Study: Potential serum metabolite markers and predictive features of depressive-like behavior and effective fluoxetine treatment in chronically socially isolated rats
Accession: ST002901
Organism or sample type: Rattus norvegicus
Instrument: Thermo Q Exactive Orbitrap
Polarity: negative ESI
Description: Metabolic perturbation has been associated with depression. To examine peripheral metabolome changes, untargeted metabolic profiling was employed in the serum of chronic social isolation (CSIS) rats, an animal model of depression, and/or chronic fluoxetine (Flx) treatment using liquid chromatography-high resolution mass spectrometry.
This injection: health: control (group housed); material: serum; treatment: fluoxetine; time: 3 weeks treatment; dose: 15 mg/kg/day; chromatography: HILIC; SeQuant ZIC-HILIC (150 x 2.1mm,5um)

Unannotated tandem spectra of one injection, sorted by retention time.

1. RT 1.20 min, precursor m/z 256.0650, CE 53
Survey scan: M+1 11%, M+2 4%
79.9577 100.0,
80.9655 15.5,
91.9731 12.0,
114.8393 11.1,
256.0651 45.8

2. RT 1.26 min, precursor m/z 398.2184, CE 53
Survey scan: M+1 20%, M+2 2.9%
61.9884 100.0,
78.8753 58.1,
81.8751 65.0,
92.8926 71.6,
145.1410 63.7,
230.1088 70.9,
333.8114 55.7

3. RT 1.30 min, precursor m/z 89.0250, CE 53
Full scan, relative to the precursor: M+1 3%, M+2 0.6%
53.4259 2.0,
55.4493 1.8,
61.4280 1.8,
65.1981 1.9,
67.2575 1.9,
71.0140 3.4,
87.0095 2.8,
89.0250 100.0

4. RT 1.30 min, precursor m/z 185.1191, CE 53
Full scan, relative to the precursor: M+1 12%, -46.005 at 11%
59.4040 71.3,
63.8546 75.4,
76.1773 91.3,
81.1683 87.1,
124.2669 87.0,
143.0503 100.0

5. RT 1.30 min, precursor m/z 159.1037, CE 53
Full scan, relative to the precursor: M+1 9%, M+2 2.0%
56.7065 27.0,
58.6204 30.8,
58.7258 26.3,
59.0137 100.0,
59.5774 30.2,
70.5506 30.4,
80.6202 28.6,
119.1863 28.1,
153.7867 29.0,
159.1033 46.5

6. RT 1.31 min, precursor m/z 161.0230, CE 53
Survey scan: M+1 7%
53.0466 57.6,
63.3212 77.4,
91.1192 66.6,
122.0144 82.0,
129.7537 100.0,
152.6803 69.4

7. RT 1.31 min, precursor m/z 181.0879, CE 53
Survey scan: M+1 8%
52.7149 30.1,
68.5357 36.2,
81.2604 33.2,
91.9747 41.7,
137.0984 100.0

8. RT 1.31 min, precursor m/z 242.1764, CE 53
74.0118 4.4,
91.9753 1.5,
94.0187 2.3,
121.0111 2.5,
122.0143 16.5,
142.0201 3.4,
161.0232 13.0,
162.0266 100.0,
225.1503 2.0,
242.1768 3.8

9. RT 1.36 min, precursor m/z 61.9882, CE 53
61.9884 100.0

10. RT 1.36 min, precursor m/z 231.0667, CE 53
55.0664 29.0,
91.9730 57.5,
151.0415 100.0,
159.0577 86.1

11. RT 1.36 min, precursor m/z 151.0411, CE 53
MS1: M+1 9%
62.9982 2.4,
100.9942 2.9,
107.0515 100.0,
121.0312 4.9,
151.0411 17.0

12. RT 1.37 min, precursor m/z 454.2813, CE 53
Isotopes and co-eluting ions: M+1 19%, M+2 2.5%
61.9882 100.0,
91.9727 68.0,
91.9780 45.8,
101.1375 21.8,
239.1737 27.8,
366.2727 23.9,
423.7036 25.9,
433.1993 28.2

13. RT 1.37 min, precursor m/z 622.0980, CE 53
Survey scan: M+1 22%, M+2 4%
51.4853 44.9,
52.1818 40.3,
53.5253 41.8,
69.1586 43.7,
91.9747 100.0,
104.9114 48.8,
139.4862 59.0,
162.3654 61.2,
281.9228 55.8

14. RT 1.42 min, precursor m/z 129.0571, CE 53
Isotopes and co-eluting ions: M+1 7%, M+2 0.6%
85.0301 7.5,
85.8912 3.2,
91.9744 4.6,
93.8606 3.3,
101.0620 3.6,
129.0570 100.0

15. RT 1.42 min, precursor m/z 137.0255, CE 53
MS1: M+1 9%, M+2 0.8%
65.0397 7.0,
93.0354 100.0,
137.0256 18.2

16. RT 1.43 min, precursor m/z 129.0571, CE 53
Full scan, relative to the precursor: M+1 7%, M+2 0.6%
63.6726 94.0,
101.3781 100.0

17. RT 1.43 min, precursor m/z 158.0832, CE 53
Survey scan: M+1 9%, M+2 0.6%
72.0456 2.2,
74.0250 100.0,
91.9750 2.6,
98.0621 3.5,
114.0938 8.8,
116.0733 5.4,
158.0833 19.2

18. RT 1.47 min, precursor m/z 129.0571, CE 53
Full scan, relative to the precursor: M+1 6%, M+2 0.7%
50.2944 9.7,
62.5605 14.1,
65.1851 11.2,
69.0346 22.6,
78.8957 11.2,
85.0664 100.0,
101.6377 12.7

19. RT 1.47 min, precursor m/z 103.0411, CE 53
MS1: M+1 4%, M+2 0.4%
57.0344 32.2,
58.0377 100.0,
60.9513 6.2,
99.0659 7.8

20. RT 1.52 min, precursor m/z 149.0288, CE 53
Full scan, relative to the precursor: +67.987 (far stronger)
51.5755 81.9,
93.6371 100.0

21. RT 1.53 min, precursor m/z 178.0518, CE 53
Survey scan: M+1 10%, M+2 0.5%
56.0140 1.8,
90.0358 1.1,
102.0360 1.4,
121.0310 1.0,
132.0468 5.1,
134.0265 1.3,
134.0625 100.0,
178.0519 92.5

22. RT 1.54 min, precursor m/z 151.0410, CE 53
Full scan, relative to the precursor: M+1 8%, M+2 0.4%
92.0226 6.7,
92.0279 10.6,
93.0309 36.0,
95.0147 18.5,
96.0181 30.5,
108.0231 14.4,
109.0263 38.3,
124.0135 4.7,
136.0180 11.8,
137.0213 100.0

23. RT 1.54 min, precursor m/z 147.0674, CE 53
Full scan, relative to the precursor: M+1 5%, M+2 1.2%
72.9932 95.7,
75.0090 71.8,
77.0396 4.8,
147.0676 100.0

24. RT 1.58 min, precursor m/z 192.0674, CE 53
74.0249 19.5,
81.9537 9.2,
91.9738 8.3,
109.0264 13.0,
110.0342 100.0,
112.0380 7.7

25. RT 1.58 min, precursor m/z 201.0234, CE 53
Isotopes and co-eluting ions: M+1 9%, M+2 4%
79.9577 37.7,
80.9655 3.0,
106.0437 29.5,
108.0231 1.9,
121.0674 100.0,
201.0236 52.8

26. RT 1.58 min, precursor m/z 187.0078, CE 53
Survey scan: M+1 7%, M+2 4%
79.9577 24.4,
80.9656 2.2,
95.0511 1.5,
106.0436 4.5,
107.0515 100.0,
115.0223 3.1,
123.0467 4.0,
187.0079 26.7

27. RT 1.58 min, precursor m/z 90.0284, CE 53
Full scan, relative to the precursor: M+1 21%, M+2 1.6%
72.0171 2.1,
88.0127 1.8,
90.0284 100.0

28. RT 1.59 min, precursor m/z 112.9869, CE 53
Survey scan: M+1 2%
68.9958 100.0,
112.9871 4.6

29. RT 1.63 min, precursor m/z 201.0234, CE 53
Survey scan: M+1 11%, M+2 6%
79.9578 47.5,
91.9750 8.3,
95.0388 4.8,
107.0472 16.2,
121.0674 10.9,
122.0707 100.0,
129.0954 6.2

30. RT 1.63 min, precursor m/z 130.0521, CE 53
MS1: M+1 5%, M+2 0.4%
58.0297 5.8,
74.0249 100.0,
86.0617 7.1,
88.0411 14.2,
130.0523 16.6
